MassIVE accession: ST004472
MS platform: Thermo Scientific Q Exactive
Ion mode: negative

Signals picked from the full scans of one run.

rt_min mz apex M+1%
14.91 212.090 1.0e5 -
14.91 463.012 9.0e4 -
14.91 97.027 5.1e4 -
14.94 545.972 4.4e5 -
14.94 141.033 4.0e5 -
14.94 504.970 3.1e5 -
14.94 299.006 2.0e5 -
14.94 565.968 1.9e5 -
14.94 331.000 1.7e5 -
14.94 494.969 1.6e5 -
14.94 374.014 1.4e5 -
14.94 720.949 1.4e5 -
14.94 140.910 1.3e5 -
14.94 364.060 1.3e5 -
14.94 381.009 1.3e5 -
14.94 524.967 1.1e5 -
14.94 966.958 1.0e5 -
14.96 754.973 2.4e5 -
14.96 140.984 2.2e5 -
14.96 82.003 1.9e5 -
14.96 140.967 1.8e5 -
14.96 813.014 1.7e5 -
14.96 845.966 1.6e5 -
14.96 638.947 1.5e5 -
14.96 582.980 1.5e5 -
14.96 681.458 1.2e5 130
14.96 203.032 1.2e5 -
14.96 198.074 1.2e5 -
14.96 364.978 1.1e5 -
14.98 140.992 4.2e5 -
14.98 669.478 3.4e5 48
14.98 141.040 3.4e5 -
14.98 802.952 2.2e5 -
14.98 141.044 2.2e5 -
14.98 628.477 2.1e5 -
14.98 344.810 2.0e5 -
14.98 141.196 2.0e5 -
14.98 576.972 1.5e5 -
14.98 267.090 1.4e5 -
14.98 215.015 8.2e4 -
14.98 432.047 7.8e4 -
14.98 463.969 6.3e4 -
14.98 427.299 6.2e4 -
15.00 731.012 3.2e5 -
15.00 494.995 2.6e5 -
15.00 904.984 2.3e5 -
15.00 606.970 2.2e5 -
15.00 345.219 1.7e5 -
15.00 833.984 1.7e5 -
15.00 183.013 1.4e5 -
15.00 404.998 1.4e5 -
15.00 927.465 7.2e4 -
15.00 426.735 4.5e4 -
15.03 100.010 3.6e5 -
15.03 673.027 3.4e5 -
15.03 721.959 2.5e5 -
15.03 280.978 2.5e5 -
15.03 781.002 1.9e5 -
15.03 623.982 1.6e5 -
15.03 568.010 1.5e5 -
15.03 700.954 1.4e5 -
15.03 918.978 8.1e4 -
15.03 171.027 7.9e4 -
15.03 180.932 7.2e4 -
15.03 426.739 6.0e4 -
15.03 119.058 4.7e4 -
15.04 118.969 3.7e5 -
15.04 822.981 3.6e5 -
15.04 915.486 2.5e5 -
15.04 845.464 1.9e5 -
15.04 836.976 1.5e5 -
15.04 587.976 7.4e4 -
15.04 886.465 6.7e4 -
15.04 97.026 4.5e4 -
15.05 740.979 3.0e5 -
15.05 803.962 2.7e5 69
15.05 833.484 2.2e5 -
15.05 82.003 2.0e5 -
15.05 639.955 1.7e5 -
15.05 636.493 1.4e5 -
15.05 674.980 1.4e5 -
15.05 636.018 6.9e4 -
15.05 714.431 6.8e4 -
15.05 689.474 5.9e4 -
15.06 268.041 6.1e4 -
15.07 647.971 1.9e5 -
15.07 304.945 6.8e4 -
15.07 347.019 3.3e5 -
15.07 605.016 2.3e5 -
15.07 262.875 1.3e5 -
15.08 860.994 3.8e5 -
15.08 751.481 3.4e5 58
15.08 550.623 2.7e5 -
15.08 546.474 2.2e5 -
15.08 688.973 2.2e5 -
15.08 554.015 2.2e5 -
15.08 305.855 1.9e5 -
15.08 942.997 1.9e5 -
15.08 664.983 1.5e5 -
15.08 493.491 8.7e4 -
15.08 140.941 6.4e4 -
15.08 646.519 6.3e4 -
15.08 304.969 5.9e4 -
15.09 635.990 3.5e5 -
15.09 621.008 1.2e5 -
15.09 945.008 8.4e4 -
15.09 785.515 7.7e4 -
15.09 720.950 6.7e4 -
15.09 755.993 6.4e4 -
15.10 140.798 2.2e5 -
15.10 710.980 1.6e5 -
15.10 318.068 1.4e5 -
15.10 135.045 1.4e5 -
15.10 140.910 1.2e5 -
15.10 763.462 6.2e4 -
15.11 144.024 4.3e5 -
15.11 141.235 2.8e5 -
15.11 140.008 1.4e5 -
15.11 628.978 1.3e5 -
15.11 621.998 1.3e5 -
15.11 299.006 1.2e5 -
15.11 97.026 6.8e4 -
15.12 124.001 3.9e5 -
15.12 885.963 2.7e5 -
15.12 404.003 2.2e5 -
15.12 140.976 1.2e5 -
15.12 141.057 1.1e5 -
15.12 672.970 8.1e4 -
15.12 690.993 6.7e4 -
15.12 470.356 6.2e4 -
15.13 608.989 1.6e5 -
15.14 699.502 1.6e5 -
15.14 292.011 1.5e5 -
15.14 874.985 1.3e5 -
15.14 729.973 1.2e5 -
15.14 72.072 4.2e4 -
15.15 659.001 3.5e5 -
15.15 604.515 3.1e5 -
15.15 710.480 3.1e5 -
15.15 282.975 5.4e4 -
15.16 123.048 1.4e5 -
15.16 908.017 1.3e5 -
15.17 512.986 3.6e5 -
15.17 915.485 3.4e5 -
15.17 874.484 2.4e5 -
15.17 129.056 1.8e5 -
15.17 673.990 8.7e4 -
15.17 74.023 8.5e4 -
15.17 224.129 8.1e4 -
15.17 456.016 6.3e4 -
15.17 974.528 5.7e4 -
15.18 186.038 2.3e5 -
15.19 224.130 1.3e5 -
15.19 116.934 8.9e4 -
15.20 944.506 4.5e5 -
15.20 741.004 3.9e5 -
15.20 987.011 2.6e5 -
15.20 687.521 2.0e5 -
15.20 494.994 2.0e5 -
15.20 82.003 1.9e5 -
15.20 374.013 1.6e5 -
15.20 577.547 1.2e5 -
15.21 985.508 3.3e5 -
15.21 792.482 2.9e5 49
15.21 956.488 1.8e5 -
15.21 526.987 1.6e5 -
15.22 892.026 3.9e5 -
15.22 823.006 3.5e5 -
15.22 996.986 1.9e5 -
15.22 140.980 1.8e5 -
15.22 504.995 1.5e5 -
15.23 120.016 2.5e5 -
15.23 141.065 1.7e5 -
15.24 166.983 2.3e5 -
15.24 223.057 1.4e5 -
15.25 374.005 2.2e5 -
15.25 387.787 1.8e5 -
15.25 74.023 8.1e4 -
15.26 534.492 4.0e5 -
15.26 141.040 3.9e5 -
15.26 955.986 3.1e5 -
15.26 429.023 2.5e5 -
15.26 200.054 2.3e5 -
15.27 826.015 3.0e5 -
15.27 960.999 2.6e5 -
15.27 444.984 2.6e5 -
15.27 717.017 2.4e5 -
15.27 703.512 1.8e5 -
15.27 72.993 6.3e4 -
15.28 714.433 2.1e5 -
15.28 851.527 1.8e5 -
15.28 882.052 1.8e5 -
15.28 769.524 1.6e5 -
15.28 933.528 9.4e4 -
15.28 783.026 7.5e4 -
15.28 72.072 4.8e4 -
15.29 699.000 3.7e5 -
15.29 157.011 2.1e5 -
15.30 155.032 2.7e5 -
15.30 140.009 2.3e5 -
15.30 306.196 1.9e5 -
15.30 755.995 1.7e5 -
15.31 914.984 4.4e5 -
15.31 554.039 3.9e5 -
15.31 362.981 3.1e5 -
15.31 305.856 2.3e5 -
15.31 617.498 8.4e4 -
15.31 456.008 7.1e4 -
15.31 224.999 6.7e4 -
15.31 80.925 5.3e4 -
15.32 280.978 3.6e5 -
15.32 874.484 2.8e5 -
15.32 469.707 9.1e4 -
15.32 181.087 7.2e4 -
15.32 98.975 5.2e4 -
15.33 839.045 4.3e5 -
15.33 82.003 3.2e5 -
15.33 125.993 7.2e4 -
15.33 364.979 7.0e4 -
15.33 942.995 6.9e4 -
15.34 687.020 4.1e5 -
15.34 927.968 1.8e5 -
15.35 945.007 2.7e5 -
15.35 628.476 1.7e5 -
15.35 608.990 8.5e4 -
15.35 781.503 7.2e4 -
15.35 97.026 5.9e4 -
15.35 82.003 2.9e5 -
15.35 919.997 2.2e5 -
15.35 605.016 1.8e5 -
15.35 867.517 1.7e5 -
15.35 676.992 1.7e5 -
15.35 223.916 1.7e5 -
15.35 140.798 9.7e4 -
15.36 921.047 4.5e5 -
15.36 592.027 3.0e5 -
15.36 785.515 1.7e5 -
15.36 120.020 9.9e4 -
15.36 921.548 9.3e4 -
15.37 781.003 3.4e5 -
15.37 674.539 3.3e5 -
15.37 963.050 3.3e5 -
15.37 908.017 2.3e5 -
15.37 839.546 2.2e5 -
15.37 961.000 2.0e5 -
15.37 813.015 9.4e4 -
15.38 140.985 2.9e5 -
15.38 429.022 2.2e5 -
15.38 387.784 2.0e5 -
15.38 255.233 1.6e5 -
15.38 92.034 9.7e4 -
15.39 537.016 4.2e5 -
15.39 974.029 2.9e5 -
15.39 687.521 1.8e5 -
15.40 703.011 3.4e5 -
15.40 632.524 3.3e5 -
15.40 867.017 3.2e5 -
15.40 141.047 3.0e5 -
15.40 143.107 2.4e5 -
15.40 691.185 2.2e5 -
15.40 203.032 7.8e4 -
15.41 636.042 3.8e5 -
15.41 633.546 3.1e5 -
15.41 956.488 2.4e5 -
15.41 82.003 2.3e5 -
15.41 113.993 2.3e5 -
15.41 701.022 2.3e5 -
15.41 800.048 2.0e5 -
15.41 715.653 2.0e5 -
15.41 933.530 1.8e5 -
15.41 85.595 8.1e4 -
15.42 744.012 3.9e5 64
15.42 646.018 3.7e5 -
15.42 785.014 3.1e5 -
15.42 810.525 2.5e5 -
15.43 604.515 3.7e5 -
15.43 619.019 2.6e5 -
15.43 949.018 2.0e5 -
15.43 186.038 8.7e4 -
15.43 223.916 8.1e4 -
15.44 897.496 3.6e5 -
15.44 633.538 3.4e5 -
15.44 616.997 2.6e5 -
15.44 715.645 2.5e5 -
15.44 674.538 2.4e5 -
15.44 158.939 2.1e5 -
15.44 703.512 1.9e5 -
15.44 209.999 1.9e5 -
15.44 292.011 1.8e5 -
15.44 305.085 1.0e5 -
15.44 504.995 8.7e4 -
15.44 80.925 6.2e4 -
15.44 129.055 6.0e4 -
15.45 985.508 3.6e5 -
15.45 662.009 3.4e5 -
15.45 867.518 2.4e5 -
15.45 942.997 1.7e5 -
15.45 826.516 1.7e5 -
15.45 863.506 1.6e5 -
15.45 446.981 7.4e4 -
15.45 505.766 7.0e4 -
15.46 563.012 3.8e5 -
15.46 962.549 2.4e5 -
15.46 511.025 2.3e5 -
15.46 319.038 8.9e4 -
15.47 632.531 3.3e5 -
15.47 673.027 2.9e5 -
15.47 472.003 2.5e5 -
15.47 621.007 2.2e5 -
15.47 714.426 2.0e5 -
15.47 845.966 1.8e5 -
15.47 212.090 8.4e4 -
15.47 282.975 8.2e4 -
15.47 662.511 7.3e4 -
15.47 72.072 6.8e4 -
15.48 731.012 3.3e5 -
15.48 826.014 3.1e5 -
15.48 813.014 2.0e5 -
15.48 927.968 1.8e5 -
15.48 292.003 7.2e4 -
15.49 755.994 7.5e4 -
15.49 97.026 4.5e4 -
15.50 576.998 2.6e5 -
15.50 429.023 2.4e5 -
15.50 513.488 6.1e4 -
15.50 238.994 2.5e5 -
15.50 82.003 2.3e5 -
15.50 717.018 1.6e5 -
15.50 344.813 1.6e5 -
15.50 676.992 1.2e5 -
15.50 886.466 7.7e4 -
15.50 554.489 7.2e4 -
15.51 155.032 1.8e5 -
15.51 595.491 1.5e5 -
15.52 553.987 4.0e5 -
15.52 822.980 3.0e5 -
15.52 200.054 2.4e5 -
15.52 740.979 2.3e5 -
15.52 885.964 2.2e5 -
15.52 590.967 1.8e5 -
15.52 729.975 1.6e5 -
15.52 884.956 1.6e5 -
15.52 262.876 1.3e5 -
15.52 836.975 1.2e5 -
15.52 804.463 6.1e4 -
15.53 586.974 4.6e5 39
15.53 860.994 3.0e5 -
15.53 412.991 2.3e5 -
15.53 360.989 2.1e5 -
15.53 628.476 1.9e5 -
15.53 504.970 1.8e5 -
15.53 565.968 1.8e5 -
15.53 140.987 1.6e5 -
15.53 198.975 1.6e5 -
15.53 141.235 1.6e5 -
15.53 140.798 1.5e5 -
15.53 647.971 1.4e5 -
15.53 140.009 1.3e5 -
15.53 494.994 1.3e5 -
15.53 381.009 1.3e5 -
15.53 463.012 1.0e5 -
15.54 512.986 3.6e5 -
15.54 545.972 3.3e5 35
15.54 598.954 2.5e5 -
15.54 576.972 1.9e5 -
15.54 606.969 1.6e5 -
15.54 803.961 1.6e5 -
15.54 345.219 1.4e5 -
15.54 802.952 1.4e5 -
15.54 141.052 1.4e5 -
15.54 494.969 1.3e5 -
15.54 754.974 1.1e5 -
15.54 140.910 9.1e4 -
15.54 104.035 5.5e4 -
15.54 125.993 5.4e4 -
15.54 346.011 4.4e4 -
15.54 427.299 4.2e4 -
15.55 307.997 3.8e5 -
15.55 658.975 3.8e5 -
15.55 329.987 2.2e5 -
15.55 227.087 2.2e5 -
15.55 265.016 1.7e5 -
15.55 442.992 1.5e5 -
15.55 181.087 1.5e5 -
15.55 186.038 1.5e5 -
15.55 721.958 1.3e5 -
15.55 183.013 1.3e5 -
15.55 720.950 1.3e5 -
15.55 263.148 1.2e5 -
15.55 554.005 1.2e5 -
15.55 215.015 1.1e5 -
15.55 524.995 9.5e4 -
15.55 143.075 9.1e4 -
15.55 340.990 7.1e4 -
15.56 201.020 2.7e5 -
15.56 197.048 2.5e5 -
15.56 343.001 1.4e5 -
15.56 278.986 1.3e5 -
15.56 508.963 9.7e4 -
15.56 411.982 4.8e4 -
